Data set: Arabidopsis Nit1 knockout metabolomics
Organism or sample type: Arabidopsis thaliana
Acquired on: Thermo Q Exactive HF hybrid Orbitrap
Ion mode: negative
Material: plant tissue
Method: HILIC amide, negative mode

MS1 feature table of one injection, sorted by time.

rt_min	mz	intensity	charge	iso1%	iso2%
4.88	614.173	7.7e5	1	24	-
4.88	389.124	3.1e5	1	22	-
4.88	74.990	1.2e6	-	-	-
4.88	101.023	8.9e5	-	-	-
4.90	551.178	2.5e6	1	27	7
4.90	115.002	1.2e6	-	-	-
4.90	72.992	1.2e6	-	-	-
4.90	132.867	1.1e6	-	-	-
4.90	134.864	6.9e5	-	-	-
4.90	311.135	6.0e5	1	17	-
4.90	136.862	3.1e5	-	-	-
4.90	124.987	2.5e5	-	-	-
4.91	387.076	2.5e5	1	30	-
4.92	71.013	2.4e6	-	-	-
4.92	640.153	2.3e6	1	29	7
4.92	429.068	1.3e6	1	17	-
4.92	623.163	6.9e5	-	-	-
4.92	613.134	5.9e5	1	28	29
4.92	456.224	3.8e5	1	11	-
4.92	751.174	3.1e5	1	40	-
4.92	64.129	2.8e5	-	-	-
4.92	441.140	2.1e5	-	-	-
4.93	139.050	5.5e5	-	-	-
4.94	115.002	1.2e6	-	-	-
4.94	87.007	7.5e5	-	-	-
4.94	352.104	5.6e5	-	-	-
4.94	239.077	4.4e5	1	7	-
4.94	767.169	4.1e5	1	43	8
4.97	416.106	1.6e6	1	17	10
4.97	100.932	5.7e5	-	-	-
4.97	379.016	3.4e6	1	13	-
4.97	112.987	3.3e6	-	-	-
4.97	486.141	3.2e6	1	26	5
4.97	161.008	2.5e6	1	5	-
4.97	197.012	7.8e5	-	-	-
4.97	381.032	7.7e5	1	16	-
4.97	288.929	3.3e5	-	-	-
4.98	351.980	2.1e5	-	-	-
5.00	335.986	3.2e5	-	-	-
5.00	516.151	3.1e5	1	38	-
5.00	341.996	2.2e5	-	-	-
5.01	194.103	7.7e5	1	9	-
5.01	96.959	7.5e5	-	-	-
5.02	100.932	6.0e5	-	-	-
5.03	121.028	8.8e5	-	-	-
5.03	556.066	7.9e5	1	24	-
5.03	134.894	2.5e5	-	-	-
5.03	96.959	2.0e6	-	-	-
5.03	197.807	1.3e6	-	-	-
5.03	147.065	1.1e6	-	-	-
5.03	195.810	1.0e6	-	-	-
5.03	351.862	6.9e5	-	-	-
5.03	199.804	6.7e5	-	-	-
5.03	315.885	6.2e5	-	-	-
5.03	119.027	5.9e5	-	-	-
5.03	353.858	5.8e5	-	-	-
5.03	317.882	3.7e5	-	-	-
5.03	119.030	3.0e5	-	-	-
5.03	480.100	2.9e5	-	-	-
5.03	560.071	2.5e5	-	-	-
5.03	309.119	2.4e5	-	-	-
5.06	103.002	3.3e6	-	-	-
5.06	551.178	2.2e6	1	29	6
5.06	145.013	1.4e6	-	-	-
5.06	242.015	9.0e5	-	-	-
5.06	614.174	7.2e5	1	23	-
5.06	75.007	4.0e5	-	-	-
5.06	132.867	1.1e6	-	-	-
5.06	224.005	6.9e5	-	-	-
5.07	214.996	5.7e5	-	-	-
5.07	216.993	2.1e5	-	-	-
5.10	85.028	1.4e6	-	-	-
5.10	72.992	9.1e5	-	-	-
5.10	399.170	6.2e5	1	20	-
5.10	205.994	4.6e5	-	-	-
5.10	146.965	4.5e5	-	-	-
5.10	283.031	3.4e5	-	-	-
5.10	247.010	2.2e5	-	-	-
5.10	75.007	2.8e6	1	3	-
5.10	277.020	2.8e6	1	11	-
5.10	100.003	1.3e6	-	-	-
5.10	381.115	2.6e5	-	-	-
5.10	422.131	2.5e5	1	30	-
5.11	136.862	3.2e5	-	-	-
5.12	640.153	3.3e6	1	29	8
5.12	364.125	3.1e6	1	16	2
5.12	145.013	1.3e6	-	-	-
5.12	681.168	9.6e5	1	29	8
5.12	134.864	9.5e5	-	-	-
5.12	101.023	7.7e5	-	-	-
5.12	613.134	7.6e5	1	29	29
5.12	623.163	7.4e5	1	35	-
5.12	331.094	6.0e5	1	15	-
5.12	156.066	5.1e5	-	-	-
5.12	318.119	4.3e5	-	-	-
5.12	64.129	3.0e5	-	-	-
5.12	379.125	2.4e5	-	-	-
5.12	665.173	3.3e5	1	32	-
5.14	261.025	1.6e6	1	11	4
5.14	576.112	3.3e5	-	-	-
5.15	297.119	1.5e6	1	13	-
5.15	89.023	6.3e5	-	-	-
5.15	516.151	2.6e5	1	28	-
5.16	91.002	1.9e6	1	4	-
5.16	96.959	1.7e6	-	-	-
5.16	71.013	1.3e6	-	-	-
5.16	85.028	1.1e6	-	-	-
5.16	195.810	1.0e6	-	-	-
5.16	351.861	7.6e5	-	-	-
5.16	199.804	6.5e5	-	-	-
5.16	100.932	6.1e5	-	-	-
5.16	319.031	5.2e5	1	14	-
5.16	187.860	1.7e6	-	-	-
5.16	214.880	1.4e6	1	2	29
5.16	197.807	1.4e6	-	-	-
5.16	189.857	1.0e6	-	-	-
5.16	315.885	7.4e5	1	5	59
5.16	557.021	6.9e5	1	26	16
5.16	353.858	6.8e5	1	11	-
5.16	160.841	6.2e5	-	-	-
5.16	241.899	5.9e5	-	-	-
5.16	542.051	4.0e5	-	-	-
5.16	299.985	3.6e5	-	-	-
5.16	243.899	2.2e5	-	-	-
5.16	115.523	2.2e5	-	-	-
5.17	162.838	6.5e5	-	-	-
5.18	191.854	2.2e5	-	-	-
5.18	141.867	2.1e5	-	-	-
5.19	421.165	3.6e5	1	17	-
5.19	239.077	2.6e5	-	-	-
5.20	132.867	7.6e5	-	-	-
5.22	371.099	5.2e5	1	19	-
5.22	112.987	1.8e6	-	-	-
5.22	301.020	1.4e6	1	13	-
5.22	71.013	1.0e6	-	-	-
5.23	341.085	3.2e6	1	14	9
5.23	87.008	2.8e6	-	-	-
5.23	448.078	2.1e6	1	17	13
5.23	189.003	1.5e6	1	7	-
5.23	311.135	5.3e5	1	12	-
5.23	209.066	2.1e5	-	-	-
5.24	111.008	2.7e6	-	-	-
5.24	487.125	2.0e6	1	25	5
5.24	494.080	1.2e6	1	22	9
5.24	322.093	8.4e5	1	22	-
5.24	381.031	2.8e5	-	-	-
5.25	395.192	2.1e5	-	-	-
5.26	297.119	3.3e6	1	14	2
5.28	557.022	1.2e6	1	19	14
5.28	299.985	7.4e5	-	-	-
5.28	100.932	6.3e5	-	-	-
5.28	119.266	5.7e5	-	-	-
5.28	160.841	5.4e5	-	-	-
5.28	119.269	3.0e5	-	-	-
5.28	315.012	2.1e5	-	-	-
5.29	96.959	2.3e6	-	-	-
5.29	486.141	1.3e6	1	26	5
5.30	505.258	1.6e6	1	23	-
5.30	475.146	4.7e5	1	29	-
5.31	258.011	5.0e5	1	11	-
5.33	85.028	9.1e5	-	-	-
5.33	175.024	7.3e5	-	-	-
5.33	101.023	6.3e5	-	-	-
5.33	117.018	5.1e5	1	4	-
5.33	115.002	4.6e5	-	-	-
5.33	243.899	3.5e5	-	-	-
5.33	348.029	2.2e5	-	-	-
5.33	554.347	1.8e6	1	27	6
5.33	91.002	1.6e6	-	-	-
5.33	147.029	3.6e5	-	-	-
5.33	129.038	3.1e5	-	-	-
5.33	571.337	2.5e5	-	-	-
5.34	494.080	2.9e6	1	19	9
5.34	327.109	1.7e6	1	15	1
5.34	223.046	7.6e5	1	8	-
5.34	177.040	4.3e5	1	7	-
5.35	85.028	6.7e5	-	-	-
5.36	606.123	5.0e5	1	31	15
5.36	507.273	3.0e5	1	25	-
5.36	111.008	2.1e6	-	-	-
5.36	71.013	9.3e5	-	-	-
5.36	132.867	8.4e5	-	-	-
5.36	87.007	8.2e5	-	-	-
5.37	146.965	6.7e5	-	-	-
5.37	162.939	3.1e5	-	-	-
5.38	91.002	1.6e6	-	-	-
5.38	72.992	6.1e5	-	-	-
5.38	483.273	2.2e5	1	25	-
5.39	505.258	2.4e6	1	25	-
5.39	554.347	9.1e5	1	32	-
5.39	132.867	8.3e5	-	-	-
5.39	87.007	7.3e5	-	-	-
5.39	273.025	5.7e5	1	13	-
5.39	325.114	4.4e5	1	13	-
5.40	100.003	8.2e5	-	-	-
5.42	87.007	6.4e5	-	-	-
5.42	116.927	3.4e5	-	-	-
5.43	279.037	1.0e6	1	10	-
5.43	72.992	6.1e5	-	-	-
5.43	497.168	2.4e5	1	22	-
